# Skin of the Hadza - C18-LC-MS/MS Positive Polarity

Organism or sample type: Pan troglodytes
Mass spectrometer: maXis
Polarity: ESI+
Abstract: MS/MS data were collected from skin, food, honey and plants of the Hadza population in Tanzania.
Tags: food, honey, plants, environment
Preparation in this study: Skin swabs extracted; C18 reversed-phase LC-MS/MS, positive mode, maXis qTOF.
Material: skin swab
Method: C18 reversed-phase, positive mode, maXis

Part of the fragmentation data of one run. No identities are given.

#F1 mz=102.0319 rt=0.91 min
vs, 60-100%:
88.0224, 79.0191, 97.0262, 88.0417
s, 25-60%:
84.9571
w, 0-5%:
78.0765, 90.0133

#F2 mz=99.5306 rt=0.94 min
vs, 60-100%:
97.0270, 88.0233
s, 25-60%:
79.0156, 89.0275, 87.0056

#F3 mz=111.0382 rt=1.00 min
vs, 60-100%:
88.0213
s, 25-60%:
97.0283, 96.0082, 87.0020, 100.0121, 99.0107, 95.9911, 109.0328, 100.0280
m, 5-25%:
91.0236

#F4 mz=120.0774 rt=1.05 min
vs, 60-100%:
97.0296
s, 25-60%:
101.9501, 113.9643, 106.0313, 98.9848, 108.0079
m, 5-25%:
107.0019, 97.0695

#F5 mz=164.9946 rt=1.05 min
vs, 60-100%:
164.9922, 160.0096, 82.0255, 95.0837, 137.8881
s, 25-60%:
124.1008, 147.9623
m, 5-25%:
114.8788

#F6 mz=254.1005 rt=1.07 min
vs, 60-100%:
254.1017, 172.0947
s, 25-60%:
225.0331, 210.1199, 118.9915, 89.0596, 133.0896, 239.1522, 172.1263, 97.9942, 232.9060, 195.9961, 218.9782, 198.0137, 87.0391, 188.9790
m, 5-25%:
195.0814, 233.0365, 237.1304, 210.7717
w, 0-5%:
163.0391, 200.1794

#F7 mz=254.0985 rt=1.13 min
vs, 60-100%:
172.0983, 239.1489
s, 25-60%:
232.0419, 191.0150, 124.9659, 201.9214, 135.0058, 198.8790, 162.0150, 177.1152, 186.0061
m, 5-25%:
213.0087, 176.0373
w, 0-5%:
174.8943

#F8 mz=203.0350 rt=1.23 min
vs, 60-100%:
180.0183, 143.9952, 185.9844, 160.9766
s, 25-60%:
177.9762, 84.9604, 162.9998, 97.9942, 124.9637, 196.9937, 133.9706, 203.0332, 186.9594, 162.0073, 200.0780, 176.9301, 115.9488, 144.9952, 161.9641, 176.9565, 186.0061, 186.9182

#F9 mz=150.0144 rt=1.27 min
vs, 60-100%:
150.0127
s, 25-60%:
126.0286, 84.9613, 90.9877, 126.9946, 139.0509, 128.0184
m, 5-25%:
127.0103, 137.1118

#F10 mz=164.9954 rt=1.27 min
vs, 60-100%:
124.0845, 140.9877, 145.9595
s, 25-60%:
108.0761, 125.9884, 164.9962, 106.0273, 127.9509, 141.9803, 139.9809, 141.0934, 160.9567, 152.9715, 124.9950, 142.9700
m, 5-25%:
161.0576, 161.1535

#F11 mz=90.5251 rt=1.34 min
vs, 60-100%:
88.0224
s, 25-60%:
79.0166
m, 5-25%:
87.9953, 80.0283

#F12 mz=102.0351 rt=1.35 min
vs, 60-100%:
88.0233
s, 25-60%:
97.0276, 79.0164
m, 5-25%:
91.0237, 84.9595, 89.0635
w, 0-5%:
89.1235, 89.0898, 81.8942

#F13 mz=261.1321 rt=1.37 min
vs, 60-100%:
143.9947, 228.9269
s, 25-60%:
246.9129, 261.1299, 179.9924, 162.0049, 195.0896, 212.9797, 222.0337, 197.0132, 236.9955, 144.9928
m, 5-25%:
173.1502, 145.9952, 160.9842, 240.1062
w, 0-5%:
158.1537, 196.9267, 197.9827

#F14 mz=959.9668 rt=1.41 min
vs, 60-100%:
959.9698, 472.9389, 760.6195, 83.0189, 770.1736, 125.0306
s, 25-60%:
590.2609, 282.9890, 647.7890, 685.7809, 547.7282, 193.9475, 838.3944, 725.3211, 810.9105, 842.9772, 685.7288, 554.6972
m, 5-25%:
409.0435, 808.6248, 533.9041, 765.5349, 154.9624, 291.7551, 335.1987, 409.6549, 440.1239, 729.8688, 773.4269, 793.6113, 902.2094

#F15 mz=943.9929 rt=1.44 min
vs, 60-100%:
943.9807
s, 25-60%:
768.4078
m, 5-25%:
791.3432, 374.8348, 323.2186, 806.6515, 568.7332, 735.0977, 817.1260, 843.8015, 590.7043, 854.9148, 736.0953, 635.0438, 733.1800, 830.9546, 838.9802
w, 0-5%:
401.9685, 483.9796, 917.2172

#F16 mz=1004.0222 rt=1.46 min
vs, 60-100%:
943.9844
s, 25-60%:
944.0866, 229.1645
m, 5-25%:
813.4867, 507.9893, 795.7280, 946.4932, 132.9874, 820.6188, 944.9916, 863.6562, 945.9874, 731.6085, 518.5336, 824.8502, 834.3389, 869.7376, 643.8466, 833.6384, 86.0956, 771.4525, 802.0161, 917.6021, 949.5847, 875.5756, 227.0086, 478.1013, 483.7913, 779.9023, 748.0043, 835.6660, 754.0903, 945.4048, 484.9420, 482.8646
w, 0-5%:
944.2925

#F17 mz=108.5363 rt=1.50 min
vs, 60-100%:
97.0271, 87.0051, 96.0089, 90.9441, 97.9905
m, 5-25%:
97.0892

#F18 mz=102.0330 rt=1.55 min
vs, 60-100%:
88.0224, 79.0169, 97.0265
m, 5-25%:
91.0236, 87.8703, 100.0280, 88.0922, 92.1157
w, 0-5%:
89.0822

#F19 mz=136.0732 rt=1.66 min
vs, 60-100%:
136.0754
s, 25-60%:
107.0472, 116.9682, 118.9396

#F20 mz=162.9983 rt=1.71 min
vs, 60-100%:
139.9834
s, 25-60%:
163.0009, 121.9759, 153.0600, 143.9944, 119.9739, 140.9789
m, 5-25%:
125.9850, 141.9756, 105.0692, 126.0040
w, 0-5%:
140.0703

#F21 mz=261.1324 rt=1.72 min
vs, 60-100%:
261.1296
s, 25-60%:
240.0436, 186.1148, 245.1077, 143.9972, 220.0359, 222.0053
m, 5-25%:
195.0038, 126.9789, 158.9551, 203.0336, 219.0343, 84.9576, 190.0082, 240.9884, 255.9227, 162.9961, 180.0166, 204.0291, 238.9373, 244.9148, 188.1847, 252.9986

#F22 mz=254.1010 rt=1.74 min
vs, 60-100%:
254.0972, 172.0977, 185.9900, 237.2172
s, 25-60%:
133.0884, 235.2208, 212.0147, 177.1128, 137.9581, 214.0111, 231.0075, 235.2513, 109.0621, 234.9860, 247.9921, 194.9371, 162.0101, 239.1463, 220.2157, 244.9302, 158.0189
m, 5-25%:
135.9687, 229.0083
w, 0-5%:
120.0022, 152.0874

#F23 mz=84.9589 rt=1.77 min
vs, 60-100%:
84.9571
w, 0-5%:
78.3544, 79.6480

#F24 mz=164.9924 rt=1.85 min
vs, 60-100%:
141.9736, 142.9798, 139.9848, 150.9925, 125.9842, 145.9309, 151.9922, 147.0788
s, 25-60%:
112.0266, 124.0886, 87.0431, 78.9454, 129.9777, 140.9827, 102.9687, 119.0852, 140.0024, 147.9699, 84.9578, 161.9448, 91.0523
m, 5-25%:
145.1897

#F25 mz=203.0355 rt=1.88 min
vs, 60-100%:
199.9860, 162.0112, 188.1251, 162.9925, 143.9992, 134.0056, 200.0732
s, 25-60%:
135.9459, 87.0413, 180.0171, 156.1704, 162.1017, 178.9996, 93.0649, 145.9934, 121.9686, 165.0412, 93.0898, 169.0756, 142.9465, 160.9899

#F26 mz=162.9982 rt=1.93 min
vs, 60-100%:
139.9818, 97.9904, 148.0566
s, 25-60%:
143.9984, 101.0548, 116.9638, 163.0012, 121.9668, 127.9778, 158.9977
m, 5-25%:
122.0517

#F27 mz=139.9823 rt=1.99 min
vs, 60-100%:
139.9819
s, 25-60%:
82.0242
m, 5-25%:
108.0224, 80.9415, 116.9617, 126.9632, 117.9627, 118.9678, 121.9661, 98.9510, 116.9810
w, 0-5%:
113.9665

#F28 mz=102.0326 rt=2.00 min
vs, 60-100%:
88.0222, 79.0155
s, 25-60%:
97.0282, 89.0241
m, 5-25%:
97.0029, 82.0219, 100.0321, 84.9558, 83.0515

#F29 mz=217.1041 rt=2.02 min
vs, 60-100%:
217.1051
s, 25-60%:
158.0866, 145.0865, 199.1319, 158.9929, 186.9323, 212.9536, 175.9560, 95.0838, 151.9773, 185.9903, 174.9448, 193.9434, 194.9449, 200.0054
m, 5-25%:
158.9678, 115.9234, 129.9762, 117.0951
w, 0-5%:
82.0616

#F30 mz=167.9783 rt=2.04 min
vs, 60-100%:
167.9792
s, 25-60%:
144.9635, 125.9842, 139.9807, 149.9686, 162.0081
m, 5-25%:
150.1449, 137.0539, 149.9378, 85.9651, 154.9677, 127.9894, 150.0127, 155.1038, 108.9382, 126.9613, 153.9768, 146.9800, 98.9567, 164.9927, 107.9545, 141.9878, 150.9719, 105.9559, 145.9574, 125.0865, 140.9851, 143.9992, 84.9560, 127.9512, 152.1124, 117.9661
w, 0-5%:
121.9664

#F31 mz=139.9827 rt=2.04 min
vs, 60-100%:
139.9833
s, 25-60%:
121.9702, 116.9669, 82.0239
m, 5-25%:
80.0142, 105.0369, 114.9857, 98.9871, 123.0755, 99.9548, 110.9769, 98.9614, 128.8478

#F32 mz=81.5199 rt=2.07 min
vs, 60-100%:
79.0168

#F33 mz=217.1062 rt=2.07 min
vs, 60-100%:
217.1054
s, 25-60%:
186.9298, 98.0595, 129.9786, 176.9386, 194.9451, 212.9659, 199.1405
m, 5-25%:
175.9826, 174.9923, 177.7912

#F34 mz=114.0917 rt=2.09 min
vs, 60-100%:
114.0915
m, 5-25%:
96.0771

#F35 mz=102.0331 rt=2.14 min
vs, 60-100%:
88.0225, 79.0178
s, 25-60%:
97.0281, 100.0333
m, 5-25%:
99.0266, 91.0314, 84.9609, 88.0439, 100.0979

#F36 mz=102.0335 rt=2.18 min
vs, 60-100%:
88.0216, 97.0291, 79.0159
s, 25-60%:
100.0329, 98.0299, 82.0238
m, 5-25%:
85.0347, 102.0326, 88.9022, 92.1196, 84.9559
w, 0-5%:
100.0799, 88.0718

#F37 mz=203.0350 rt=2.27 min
vs, 60-100%:
180.0153, 162.0080, 143.9982
s, 25-60%:
171.0301, 146.0291, 101.9442, 119.9914, 144.9883, 151.1523, 187.9502, 160.9895, 170.0072, 163.0393, 165.9821
m, 5-25%:
197.0135, 84.9613, 189.8466

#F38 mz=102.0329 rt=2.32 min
vs, 60-100%:
88.0227
s, 25-60%:
79.0172
m, 5-25%:
97.0285, 97.0089, 88.9773, 91.0238, 79.0637

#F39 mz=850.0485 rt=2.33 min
vs, 60-100%:
807.9949, 850.0471
s, 25-60%:
742.2593, 688.7315, 613.9011, 464.7857, 584.0083, 143.0510, 461.7560, 727.4383, 675.9869, 803.3762, 247.9049, 348.9880, 620.6733, 588.9676, 604.6163, 563.9606, 748.0556, 658.3218
m, 5-25%:
156.9389, 407.8906, 410.7948, 741.9290, 808.9987, 812.2422, 276.9713, 614.7240, 411.9320, 498.0074, 299.9384, 750.3140, 484.8254, 743.0938, 381.7809, 681.9601

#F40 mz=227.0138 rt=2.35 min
vs, 60-100%:
199.0197, 227.0154
s, 25-60%:
143.9918, 99.0760, 224.0237, 159.9847, 167.9862, 192.1852, 115.9984, 163.0065, 181.0160, 221.0460, 161.9446, 186.9895, 204.9677, 200.0195
m, 5-25%:
184.9830, 203.1642, 220.2604
